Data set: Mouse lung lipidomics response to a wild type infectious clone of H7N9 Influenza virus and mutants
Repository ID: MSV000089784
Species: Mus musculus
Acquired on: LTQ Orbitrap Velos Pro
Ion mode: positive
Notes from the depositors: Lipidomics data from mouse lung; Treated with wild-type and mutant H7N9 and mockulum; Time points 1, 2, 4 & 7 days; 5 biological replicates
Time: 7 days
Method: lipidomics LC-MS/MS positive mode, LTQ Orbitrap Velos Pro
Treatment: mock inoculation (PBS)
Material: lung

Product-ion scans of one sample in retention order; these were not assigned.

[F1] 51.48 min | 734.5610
mass/charge: 184.0187, 185.0013, 185.9910
INTENSITY: 100, 26, 11

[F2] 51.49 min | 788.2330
mass/charge: 120.9662, 124.9998, 164.0084, 184.0732, 185.0771, 603.5372, 624.5088, 646.4891, 647.4934
INTENSITY: 9, 4, 11, 100, 4, 5, 6, 24, 8

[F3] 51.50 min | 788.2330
mass/charge: 183.9910, 266.8901, 340.9670, 355.0372, 371.0143, 372.8675, 429.1477, 445.1656, 581.1614, 603.5541, 623.2172, 645.5994, 646.6075, 647.5154, 664.6947, 728.5153, 729.5959, 730.7302, 743.6083, 744.6047, 745.5394, 769.7175, 770.6429
INTENSITY: 30, 7, 5, 41, 40, 3, 13, 20, 12, 74, 5, 6, 86, 35, 7, 13, 15, 3, 10, 100, 29, 7, 7

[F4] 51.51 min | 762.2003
mass/charge: 184.0734, 185.0771, 223.0640, 299.0613, 355.0700, 356.0709, 357.0677
INTENSITY: 100, 6, 4, 3, 14, 7, 11

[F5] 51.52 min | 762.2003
mass/charge: 184.0129, 185.0244, 266.9450, 268.0096, 269.0602, 281.0855, 283.1089, 341.0087, 342.0581, 343.0490, 355.0562, 356.0702, 357.0550, 371.0739, 372.0871, 373.0918, 374.1316, 375.1024, 429.1288, 430.0879, 431.1082, 445.1103, 446.0920, 447.1095, 505.2693, 519.1761, 521.0306, 577.5851, 578.6277, 621.5858, 702.6210, 703.5894, 743.7507, 744.5848
INTENSITY: 52, 4, 14, 9, 7, 5, 4, 7, 6, 7, 75, 47, 79, 85, 54, 100, 5, 6, 20, 16, 26, 35, 26, 52, 4, 3, 6, 16, 3, 7, 11, 6, 5, 16

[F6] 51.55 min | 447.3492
mass/charge: 99.1120, 141.0871, 148.9585, 289.0720, 307.1962, 431.1459
INTENSITY: 15, 69, 6, 100, 34, 3

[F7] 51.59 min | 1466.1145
mass/charge: 732.6422, 733.6349, 734.6102, 746.6433, 747.6472, 748.6221, 916.6982, 917.6886, 1407.1936
INTENSITY: 61, 100, 62, 8, 15, 9, 6, 4, 6

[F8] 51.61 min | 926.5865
mass/charge: 303.9508, 329.1294, 468.4397, 502.5188, 537.3497, 550.7702, 551.5410, 552.3668, 560.6077, 584.7164, 586.6807, 602.5744, 607.3458, 614.5001, 628.4688, 644.0719, 645.7154, 654.3687, 666.8765, 682.5660, 684.6016, 721.6305, 731.7941, 735.4952, 740.4977, 741.7135, 781.4784, 790.6476, 828.4609, 839.7021, 866.6252, 867.6069, 868.3632, 872.8778, 890.7065, 908.6959
INTENSITY: 20, 23, 25, 18, 19, 26, 29, 56, 17, 33, 16, 44, 29, 24, 20, 18, 23, 19, 37, 23, 47, 45, 33, 19, 18, 30, 18, 24, 35, 34, 87, 73, 76, 17, 22, 100

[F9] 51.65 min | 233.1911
mass/charge: 107.1058, 111.1124, 113.1269, 119.0850, 123.1452, 135.1421, 137.0409, 149.1384, 166.0829, 173.0407, 175.0761, 187.1367, 197.1736, 215.0884, 216.1530, 217.2684, 228.0744
INTENSITY: 3, 5, 7, 4, 7, 14, 8, 18, 10, 11, 8, 16, 9, 100, 21, 11, 6

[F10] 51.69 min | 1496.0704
mass/charge: 93.0338, 94.9445, 104.1069, 110.8616, 129.1503, 184.0734, 197.9156, 347.1149, 659.1500, 686.3051, 723.8668, 808.1966, 836.2246, 949.8372, 968.8354, 1158.6307, 1181.9657, 1184.5732, 1185.4015, 1192.7264, 1263.5698, 1297.7147, 1446.0726
INTENSITY: 4, 4, 4, 4, 4, 100, 4, 5, 4, 4, 4, 5, 5, 4, 4, 12, 5, 9, 6, 5, 7, 17, 4

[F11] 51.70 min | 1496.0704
mass/charge: 706.6261, 730.6390, 732.6414, 734.3415, 745.5566, 746.7128, 748.6545, 762.6711, 763.7228, 764.6968, 778.6516, 888.7145, 915.5311, 1002.1652, 1129.2795, 1130.1400, 1131.0824, 1196.9216, 1308.8438, 1408.3220, 1437.2054
INTENSITY: 11, 5, 47, 10, 4, 5, 100, 5, 22, 40, 6, 4, 4, 16, 12, 37, 13, 4, 4, 3, 44

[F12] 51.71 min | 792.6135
mass/charge: 184.0268, 605.6260, 606.7540, 607.6006, 623.5676, 650.8141, 651.5657, 733.5963, 734.6206, 754.6943, 774.6050, 775.4841
INTENSITY: 18, 6, 3, 24, 100, 6, 34, 15, 51, 6, 15, 3

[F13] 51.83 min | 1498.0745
mass/charge: 566.6815, 695.4867, 706.5752, 707.5026, 719.0588, 732.5701, 733.6355, 734.7059, 746.5225, 747.7457, 748.6340, 749.6897, 750.7167, 763.6179, 764.6891, 765.6125, 766.6997, 778.6349, 780.7202, 792.5497, 858.7174, 915.6316, 1035.9912, 1117.9348, 1131.1061, 1131.9659, 1133.0370, 1223.5383, 1224.4713, 1262.5623, 1340.0742, 1382.4841, 1437.9023, 1439.1770, 1452.2704, 1480.2386
INTENSITY: 5, 7, 8, 9, 6, 75, 45, 12, 21, 14, 93, 100, 49, 20, 32, 48, 64, 14, 10, 6, 11, 12, 8, 12, 56, 66, 35, 6, 8, 6, 5, 5, 10, 10, 7, 11

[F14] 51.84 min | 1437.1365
mass/charge: 704.7565, 705.6134, 719.7538, 732.5724, 733.5299, 746.7132, 915.6683, 916.6232
INTENSITY: 4, 61, 4, 96, 4, 9, 100, 6

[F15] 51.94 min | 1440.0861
mass/charge: 706.6228, 707.5813, 708.6290, 720.7206, 721.5811, 722.6134, 732.6307, 733.6201, 734.6027, 735.6893, 746.6461, 747.6964, 748.6516, 889.6847, 890.6969, 916.8081, 917.7688, 918.7384, 1381.1305
INTENSITY: 52, 78, 44, 8, 13, 6, 49, 100, 59, 4, 8, 14, 8, 4, 6, 12, 12, 5, 9

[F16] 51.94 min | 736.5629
mass/charge: 125.0000, 184.0735, 185.0772, 186.0779, 187.0813
INTENSITY: 7, 100, 36, 37, 8

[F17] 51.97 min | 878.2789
mass/charge: 184.0706, 251.0721, 281.0181, 341.0331, 355.0798, 356.1198, 371.1420, 415.1428, 429.1646, 445.1357, 476.3915, 478.2164, 503.1701, 505.3407, 519.1779, 562.9202, 594.4440, 606.6526, 713.2865, 718.5828, 737.7570, 748.6168, 754.5437, 791.8777, 813.9497, 815.2870, 818.7249, 819.7416, 821.7400, 822.6803, 833.0840, 833.7209, 842.6208, 859.8644, 860.6771, 861.7932
INTENSITY: 5, 4, 21, 12, 100, 4, 30, 4, 25, 38, 5, 4, 23, 6, 10, 7, 7, 5, 6, 4, 5, 5, 4, 4, 8, 60, 16, 12, 5, 12, 19, 22, 6, 10, 22, 7

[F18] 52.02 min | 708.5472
mass/charge: 125.0000, 184.0736, 185.0772, 186.0779
INTENSITY: 4, 100, 27, 13

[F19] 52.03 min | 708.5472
mass/charge: 183.9761, 184.9396, 185.9642, 663.4025
INTENSITY: 100, 34, 16, 4

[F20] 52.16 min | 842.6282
mass/charge: 655.6136, 656.6536, 657.6373, 782.6119, 783.6078, 784.6587, 824.6288, 825.6038
INTENSITY: 10, 14, 100, 4, 18, 79, 11, 4

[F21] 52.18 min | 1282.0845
mass/charge: 323.2083, 518.5239, 521.5137, 552.5084, 600.3552, 601.1788, 604.3745, 674.5128, 687.7855, 701.1058, 732.5559, 736.4839, 755.4856, 756.3618, 758.6401, 771.6179, 773.1421, 789.5502, 800.9800, 802.4032, 817.6414, 819.7456, 821.7599, 889.9653, 955.8167, 1022.5980, 1137.9604, 1159.0449, 1199.8236, 1210.1229, 1220.6163, 1222.7820, 1223.8649, 1263.6932, 1264.6444, 1265.6819
INTENSITY: 17, 14, 9, 5, 5, 8, 9, 5, 12, 100, 12, 9, 12, 14, 7, 11, 12, 12, 24, 11, 9, 11, 20, 5, 7, 15, 21, 15, 16, 8, 8, 6, 29, 24, 8, 4

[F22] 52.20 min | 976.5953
mass/charge: 245.0536, 270.1237, 333.4144, 373.3613, 393.4577, 412.2463, 478.3632, 550.5179, 603.2727, 617.6031, 637.9405, 644.2093, 655.6315, 664.1899, 702.8672, 708.1329, 726.6136, 732.8605, 754.7122, 758.4016, 782.6213, 807.6749, 830.6490, 836.2091, 854.8243, 858.7128, 881.1199, 900.4651, 902.7432, 918.0509, 920.7196, 932.2047, 941.0623, 944.7906, 958.7526, 961.2935
INTENSITY: 21, 10, 15, 9, 9, 10, 9, 18, 13, 8, 9, 9, 10, 13, 11, 18, 11, 11, 9, 20, 16, 11, 16, 15, 15, 16, 24, 32, 20, 100, 15, 18, 33, 23, 41, 16

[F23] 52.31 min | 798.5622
mass/charge: 184.0059, 385.2940, 414.2593, 478.3655, 496.4189, 613.5444, 615.5836, 657.6377, 738.5453, 739.5663, 740.5708, 780.5674, 781.4275
INTENSITY: 97, 6, 25, 8, 6, 5, 5, 3, 15, 22, 20, 100, 6

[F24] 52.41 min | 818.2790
mass/charge: 184.1193, 267.0002, 281.0580, 341.0552, 355.0978, 371.1118, 429.1158, 445.1574, 502.2489, 503.1373, 519.2595, 633.6614, 649.6705, 676.6179, 677.6799, 741.1342, 755.2345, 759.5549, 799.7118, 800.6053
INTENSITY: 6, 4, 38, 9, 28, 29, 47, 31, 4, 100, 15, 9, 7, 15, 11, 56, 32, 4, 4, 5

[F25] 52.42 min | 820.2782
mass/charge: 107.1062, 162.9563, 184.0733, 185.0771, 284.2257, 361.0231, 608.3077, 637.4843, 684.8359, 688.1974, 744.4724, 761.4703
INTENSITY: 3, 10, 100, 5, 4, 5, 5, 28, 4, 4, 5, 6

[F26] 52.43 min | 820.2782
mass/charge: 266.8275, 281.0474, 281.9891, 283.0549, 341.0668, 342.0268, 343.0593, 355.0840, 356.0776, 357.0867, 371.0893, 372.1179, 373.1186, 429.0669, 430.1093, 431.0891, 445.1485, 446.1053, 447.1072, 503.1104, 504.1530, 505.1106, 519.1608, 520.3170, 521.1290, 637.5532, 727.0637, 742.1929, 743.1842, 757.1675, 760.4845, 761.4939, 777.5406, 801.6127, 802.5875
INTENSITY: 5, 24, 12, 12, 8, 4, 5, 18, 6, 11, 12, 15, 16, 21, 18, 30, 12, 8, 16, 28, 36, 76, 10, 5, 11, 6, 4, 16, 71, 48, 4, 100, 4, 8, 5

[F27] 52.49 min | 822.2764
mass/charge: 94.8623, 97.8523, 117.0834, 184.0733, 302.0694, 321.8983, 330.1608, 446.9622, 469.7836, 476.8563, 516.2332, 622.6818, 638.4813, 651.1121, 701.9848
INTENSITY: 4, 4, 4, 100, 4, 4, 4, 3, 4, 4, 4, 4, 11, 4, 4

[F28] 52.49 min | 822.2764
mass/charge: 184.0948, 281.0448, 282.0271, 283.0393, 343.0682, 355.0648, 356.1154, 357.0478, 357.9520, 373.1530, 374.1415, 429.1676, 430.2113, 431.1539, 432.1510, 433.0553, 447.1597, 448.1857, 449.1849, 504.2097, 505.1669, 506.1218, 507.1760, 521.2130, 522.2589, 605.6152, 744.3992, 745.2285, 758.4177, 759.2229, 761.4891, 762.4580, 763.5825, 766.5422, 803.5702, 804.5632
INTENSITY: 17, 15, 9, 31, 8, 9, 9, 15, 10, 24, 10, 12, 14, 36, 18, 19, 14, 13, 16, 23, 51, 50, 71, 10, 8, 38, 18, 73, 12, 54, 16, 100, 40, 9, 8, 23

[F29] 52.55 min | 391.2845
mass/charge: 113.0859, 148.9976, 166.9985, 261.0825, 278.1397, 279.1344, 279.8011, 373.3292
INTENSITY: 32, 100, 19, 21, 4, 91, 6, 8

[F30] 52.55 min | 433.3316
mass/charge: 98.9843, 149.0233, 208.9528, 210.9501, 363.0246
INTENSITY: 100, 34, 15, 17, 5

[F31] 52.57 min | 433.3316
mass/charge: 99.0582, 127.0951, 141.0864, 148.9861, 208.9184, 210.9512, 275.1024, 289.1052, 293.1927, 307.2783, 319.0610, 320.9390, 322.9229, 343.0533, 344.0897, 345.0291, 415.4015, 416.2985
INTENSITY: 13, 56, 62, 20, 4, 7, 100, 89, 32, 23, 6, 57, 43, 6, 5, 13, 11, 4

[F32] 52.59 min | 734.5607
mass/charge: 184.0468, 185.0078, 186.0459
INTENSITY: 100, 31, 11

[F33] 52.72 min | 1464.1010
mass/charge: 706.6318, 732.6290, 746.6417, 758.6490, 915.7632, 1405.2451
INTENSITY: 14, 100, 14, 15, 6, 4

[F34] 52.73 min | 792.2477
mass/charge: 126.0825, 184.0733, 185.0769, 206.0158, 237.0796, 274.8890, 289.2303, 347.1565, 355.0690, 356.9668, 357.0648, 359.0323, 361.0305, 446.2904, 651.5280
INTENSITY: 7, 100, 10, 5, 13, 7, 6, 6, 13, 7, 14, 9, 14, 6, 17

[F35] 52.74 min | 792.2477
mass/charge: 184.0319, 280.9934, 282.0666, 283.0912, 341.0498, 354.9883, 356.1168, 357.0328, 371.1071, 372.1703, 373.0731, 429.1565, 430.1139, 431.0895, 445.1610, 446.2097, 447.1428, 503.1760, 504.2114, 505.0937, 520.2427, 521.2606, 606.7030, 607.6752, 649.6451, 650.5942, 651.5594, 727.1750, 733.5691, 742.2872, 743.1484, 757.1332, 773.5997
INTENSITY: 12, 15, 8, 9, 4, 9, 6, 9, 10, 11, 11, 15, 11, 21, 6, 9, 10, 24, 29, 60, 4, 12, 4, 12, 10, 51, 88, 5, 3, 18, 100, 43, 3

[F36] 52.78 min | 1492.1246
mass/charge: 732.6235, 733.6322, 734.6232, 746.6227, 747.6392, 748.6416, 758.6440, 759.6387, 760.6261, 772.6488, 773.6154, 774.6478, 916.6584, 917.7426, 942.7706, 943.7734, 1433.1917
INTENSITY: 59, 99, 55, 8, 15, 8, 64, 100, 71, 10, 14, 11, 6, 4, 5, 5, 12

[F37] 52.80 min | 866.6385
mass/charge: 184.0814, 403.2568, 467.3924, 476.4993, 527.4426, 554.3561, 575.3794, 594.2832, 602.4501, 610.2993, 649.5161, 650.7155, 655.6272, 665.6840, 678.9280, 680.8662, 681.6476, 683.5120, 697.6407, 722.4930, 725.6031, 766.6844, 767.7769, 778.2299, 779.6655, 781.7108, 784.6299, 790.6519, 792.6366, 803.5499, 806.5563, 807.6333, 808.6698, 831.2151, 848.5560, 849.5974
INTENSITY: 5, 4, 4, 3, 4, 4, 4, 4, 8, 8, 4, 3, 5, 6, 4, 8, 100, 4, 4, 6, 7, 5, 4, 4, 4, 60, 10, 10, 8, 7, 8, 18, 20, 4, 32, 4

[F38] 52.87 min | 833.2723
mass/charge: 184.0256, 184.8933, 355.1027, 356.0683, 504.3886, 550.4480, 552.3711, 647.6416, 648.5397, 649.6365, 728.2811, 772.5344, 773.5608, 774.6487, 814.6583, 815.7086
INTENSITY: 100, 10, 10, 6, 3, 4, 3, 4, 10, 11, 3, 18, 89, 26, 11, 10

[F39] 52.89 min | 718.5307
mass/charge: 184.0139, 549.5576, 575.5872, 576.5947, 577.5357, 578.1660
INTENSITY: 11, 7, 11, 14, 100, 4

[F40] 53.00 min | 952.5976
mass/charge: 266.9895, 280.9956, 341.1202, 355.1136, 371.1762, 429.1763, 445.2619, 503.1918, 519.2499, 550.3468, 577.1129, 651.1295, 668.4355, 670.3518, 710.6775, 790.5459, 812.7421, 849.5680, 851.5675, 877.7285, 888.6063, 889.3480, 893.9059, 907.6019, 908.4293, 934.7125, 943.6829
INTENSITY: 8, 9, 27, 47, 18, 100, 15, 11, 8, 3, 6, 6, 3, 7, 4, 4, 5, 4, 5, 4, 4, 25, 11, 5, 5, 12, 5
